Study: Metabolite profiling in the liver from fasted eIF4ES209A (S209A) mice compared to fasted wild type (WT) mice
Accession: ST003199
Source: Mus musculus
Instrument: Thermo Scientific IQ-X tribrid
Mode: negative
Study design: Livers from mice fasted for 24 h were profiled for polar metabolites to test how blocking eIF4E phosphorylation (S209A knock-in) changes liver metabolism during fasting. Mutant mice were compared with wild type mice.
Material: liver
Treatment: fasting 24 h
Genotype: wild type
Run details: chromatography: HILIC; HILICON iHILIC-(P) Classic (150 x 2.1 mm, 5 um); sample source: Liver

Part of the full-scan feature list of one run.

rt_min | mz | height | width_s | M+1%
8.72 | 444.033 | 1.0e5 | 11 | -
8.72 | 158.925 | 7.5e4 | 9 | -
8.72 | 390.901 | 6.5e4 | 9 | -
8.72 | 621.976 | 6.3e4 | 9 | 12
8.72 | 347.059 | 5.7e4 | 11 | -
8.72 | 290.968 | 4.1e4 | 9 | -
8.72 | 643.948 | 3.6e4 | 9 | 26
8.72 | 412.883 | 3.0e4 | 20 | -
8.72 | 106.505 | 2.3e4 | 9 | -
8.72 | 404.054 | 2.1e4 | 17 | 19
8.72 | 545.969 | 2.0e4 | 11 | -
8.72 | 106.507 | 1.9e4 | 9 | -
8.72 | 212.508 | 1.9e4 | 9 | -
8.72 | 773.085 | 1.9e4 | 9 | -
8.72 | 412.869 | 1.8e4 | 9 | -
8.72 | 741.925 | 1.8e4 | 9 | -
8.72 | 132.946 | 1.7e4 | 9 | -
8.72 | 329.005 | 1.5e4 | 9 | -
8.72 | 760.085 | 1.5e4 | 9 | -
8.72 | 719.953 | 1.5e4 | 6 | -
8.72 | 872.046 | 1.3e4 | 8 | -
8.72 | 197.022 | 1.3e4 | 9 | -
8.75 | 314.905 | 5.4e4 | 20 | -
8.75 | 163.025 | 4.5e4 | 11 | -
8.75 | 231.028 | 4.3e4 | 9 | -
8.75 | 216.929 | 3.7e4 | 14 | -
8.75 | 331.574 | 3.7e4 | 8 | -
8.75 | 611.145 | 2.4e4 | 11 | 20
8.75 | 174.947 | 2.1e4 | 14 | -
8.75 | 198.918 | 1.9e4 | 20 | -
8.75 | 275.017 | 1.5e4 | 6 | -
8.77 | 230.997 | 9.2e4 | 9 | 10
8.77 | 316.044 | 1.4e4 | 9 | -
8.77 | 622.069 | 1.4e4 | 9 | -
8.77 | 414.846 | 1.3e4 | 14 | -
8.80 | 326.989 | 5.8e4 | 17 | -
8.80 | 118.952 | 2.6e4 | 45 | -
8.80 | 279.072 | 1.7e4 | 8 | -
8.80 | 512.823 | 1.4e4 | 15 | -
8.80 | 261.109 | 1.4e4 | 8 | -
8.85 | 331.948 | 3.9e4 | 8 | -
8.85 | 302.065 | 2.7e4 | 9 | -
8.88 | 275.022 | 1.6e5 | 8 | 8
8.88 | 133.017 | 1.3e5 | 8 | -
8.88 | 133.019 | 1.1e5 | 9 | -
8.88 | 133.020 | 7.6e4 | 8 | -
8.88 | 420.022 | 6.6e4 | 8 | 9
8.88 | 274.025 | 2.5e4 | 8 | -
8.88 | 133.022 | 2.4e4 | 11 | -
8.90 | 71.014 | 8.5e4 | 13 | -
8.90 | 303.131 | 3.5e4 | 9 | -
8.90 | 115.007 | 2.8e4 | 8 | -
8.90 | 755.075 | 1.6e4 | 9 | 34
8.93 | 349.022 | 5.7e4 | 8 | -
8.93 | 610.166 | 1.8e4 | 9 | -
8.93 | 72.993 | 1.3e4 | 16 | -
8.93 | 601.139 | 1.3e4 | 19 | 28
8.93 | 288.120 | 1.2e4 | 8 | -
8.96 | 423.023 | 9.5e4 | 6 | 11
8.96 | 357.000 | 9.0e4 | 8 | 8
8.96 | 221.060 | 6.0e4 | 9 | -
8.96 | 560.141 | 3.1e4 | 9 | 24
8.96 | 422.026 | 1.7e4 | 8 | -
8.96 | 519.052 | 1.5e4 | 8 | -
8.98 | 195.992 | 1.7e5 | 8 | 5
8.98 | 124.007 | 1.4e5 | 20 | -
8.98 | 152.002 | 8.0e4 | 9 | -
8.98 | 261.038 | 2.1e4 | 9 | -
8.98 | 404.014 | 1.7e4 | 6 | -
8.98 | 306.940 | 1.6e4 | 13 | -
8.98 | 361.008 | 1.3e4 | 8 | -
8.98 | 279.567 | 1.3e4 | 9 | -
9.01 | 80.965 | 1.2e5 | 39 | -
9.01 | 265.057 | 2.0e4 | 8 | -
9.01 | 135.035 | 1.7e4 | 11 | -
9.01 | 182.997 | 1.6e4 | 9 | -
9.01 | 411.059 | 1.5e4 | 14 | -
9.01 | 314.019 | 1.5e4 | 16 | -
9.01 | 224.033 | 1.5e4 | 9 | -
9.01 | 201.004 | 1.4e4 | 9 | -
9.03 | 189.052 | 4.6e4 | 9 | -
9.03 | 662.989 | 1.3e4 | 8 | -
9.06 | 387.118 | 1.9e5 | 9 | 13
9.06 | 75.009 | 5.7e4 | 59 | -
9.06 | 274.141 | 5.0e4 | 9 | 11
9.06 | 170.997 | 2.5e4 | 17 | -
9.06 | 231.135 | 2.4e4 | 8 | -
9.06 | 217.119 | 2.0e4 | 9 | -
9.06 | 167.997 | 1.8e4 | 9 | -
9.09 | 351.057 | 2.9e4 | 9 | -
9.09 | 727.112 | 2.5e4 | 8 | -
9.09 | 296.008 | 1.9e4 | 14 | -
9.09 | 404.059 | 1.5e4 | 8 | -
9.09 | 136.962 | 1.4e4 | 59 | -
9.09 | 369.070 | 1.3e4 | 9 | -
9.09 | 198.992 | 1.2e4 | 9 | -
9.11 | 535.037 | 1.7e5 | 8 | 18
9.11 | 241.012 | 1.6e5 | 9 | 7
9.11 | 387.010 | 7.2e4 | 8 | -
9.11 | 289.141 | 3.8e4 | 8 | -
9.11 | 300.040 | 3.4e4 | 11 | -
9.11 | 308.099 | 2.4e4 | 9 | -
9.11 | 338.989 | 1.9e4 | 8 | -
9.11 | 308.081 | 1.9e4 | 11 | -
9.11 | 314.064 | 1.4e4 | 9 | -
9.14 | 168.991 | 5.7e4 | 8 | -
9.14 | 207.114 | 4.2e4 | 8 | -
9.14 | 251.104 | 4.2e4 | 8 | -
9.14 | 199.001 | 3.9e4 | 9 | -
9.14 | 290.968 | 1.8e4 | 9 | -
9.16 | 136.007 | 1.3e5 | 9 | 4
9.16 | 253.087 | 1.2e5 | 9 | 8
9.16 | 217.980 | 7.9e4 | 9 | -
9.16 | 91.030 | 5.1e4 | 22 | -
9.16 | 154.018 | 3.6e4 | 8 | -
9.16 | 264.055 | 2.9e4 | 8 | -
9.16 | 254.034 | 2.8e4 | 8 | -
9.16 | 85.004 | 1.6e4 | 61 | -
9.19 | 74.025 | 1.4e5 | 61 | 4
9.19 | 108.486 | 8.7e4 | 9 | -
9.19 | 481.050 | 4.7e4 | 8 | 18
9.19 | 79.957 | 2.6e4 | 12 | -
9.19 | 319.044 | 1.7e4 | 19 | -
9.22 | 212.033 | 7.7e4 | 9 | -
9.22 | 298.046 | 2.4e4 | 15 | -
9.22 | 179.020 | 2.2e4 | 9 | -
9.22 | 321.080 | 1.6e4 | 9 | -
9.24 | 111.020 | 6.2e4 | 282 | -
9.24 | 282.522 | 5.5e4 | 9 | 31
9.24 | 771.247 | 4.9e4 | 8 | 29
9.24 | 351.105 | 4.8e4 | 9 | 15
9.24 | 103.999 | 3.2e4 | 61 | -
9.24 | 869.223 | 2.7e4 | 9 | 35
9.24 | 587.029 | 2.5e4 | 11 | 18
9.24 | 127.897 | 2.4e4 | 25 | -
9.24 | 483.076 | 1.8e4 | 9 | 63
9.24 | 243.075 | 1.7e4 | 12 | -
9.24 | 116.935 | 1.4e4 | 28 | -
9.27 | 125.900 | 8.4e4 | 20 | -
9.27 | 205.035 | 4.3e4 | 9 | -
9.27 | 560.591 | 3.2e4 | 9 | 41
9.27 | 725.618 | 2.4e4 | 9 | 17
9.27 | 373.391 | 2.0e4 | 9 | 34
9.27 | 409.176 | 1.7e4 | 14 | -
9.27 | 212.835 | 1.5e4 | 22 | -
9.27 | 102.028 | 1.5e4 | 226 | -
9.27 | 332.081 | 1.5e4 | 11 | -
9.29 | 123.902 | 1.8e5 | 23 | -
9.29 | 195.051 | 1.4e5 | 12 | 6
9.29 | 147.030 | 1.0e5 | 42 | 6
9.29 | 154.062 | 5.3e4 | 28 | -
9.29 | 293.136 | 4.2e4 | 23 | 15
9.29 | 132.030 | 3.9e4 | 8 | -
9.29 | 114.936 | 3.2e4 | 28 | -
9.29 | 223.046 | 2.1e4 | 36 | -
9.29 | 214.833 | 1.7e4 | 22 | -
9.32 | 289.115 | 5.5e4 | 8 | -
9.32 | 269.091 | 3.5e4 | 9 | -
9.32 | 234.062 | 3.0e4 | 8 | -
9.32 | 175.036 | 2.9e4 | 8 | -
9.32 | 324.094 | 1.9e4 | 8 | -
9.32 | 90.010 | 1.7e4 | 280 | -
9.32 | 364.082 | 1.4e4 | 12 | -
9.34 | 465.150 | 1.4e5 | 8 | 16
9.34 | 928.105 | 2.0e4 | 6 | -
9.34 | 517.141 | 1.3e4 | 14 | -
9.34 | 563.127 | 1.2e4 | 8 | -
9.37 | 191.020 | 7.4e4 | 47 | 7
9.37 | 828.208 | 3.2e4 | 8 | -
9.37 | 926.184 | 1.5e4 | 6 | -
9.37 | 307.151 | 1.4e4 | 12 | -
9.39 | 460.027 | 6.3e4 | 11 | 12
9.39 | 384.032 | 5.9e4 | 11 | 12
9.39 | 181.023 | 2.8e4 | 9 | -
9.39 | 282.084 | 2.6e4 | 9 | -
9.39 | 90.512 | 1.9e4 | 11 | -
9.39 | 90.514 | 1.6e4 | 9 | -
9.39 | 388.047 | 1.5e4 | 9 | -
9.39 | 823.084 | 1.5e4 | 8 | -
9.39 | 150.042 | 1.3e4 | 9 | -
9.42 | 501.131 | 1.1e5 | 8 | 19
9.42 | 350.091 | 9.8e4 | 9 | 16
9.42 | 118.999 | 7.9e4 | 11 | -
9.42 | 149.009 | 6.0e4 | 9 | -
9.42 | 316.034 | 3.2e4 | 11 | -
9.42 | 250.062 | 3.1e4 | 9 | 22
9.42 | 362.029 | 2.6e4 | 9 | -
9.42 | 362.024 | 2.4e4 | 12 | -
9.42 | 747.090 | 1.7e4 | 9 | -
9.42 | 434.087 | 1.2e4 | 11 | -
9.45 | 536.068 | 3.3e4 | 9 | -
9.45 | 318.119 | 1.8e4 | 11 | -
9.45 | 294.065 | 1.4e4 | 9 | -
9.45 | 482.009 | 1.3e4 | 12 | -
9.47 | 91.030 | 5.4e4 | 42 | -
9.47 | 103.004 | 3.9e4 | 42 | -
9.47 | 241.059 | 3.0e4 | 11 | -
9.47 | 554.136 | 2.9e4 | 9 | -
9.47 | 766.052 | 2.6e4 | 8 | -
9.47 | 150.971 | 1.9e4 | 17 | -
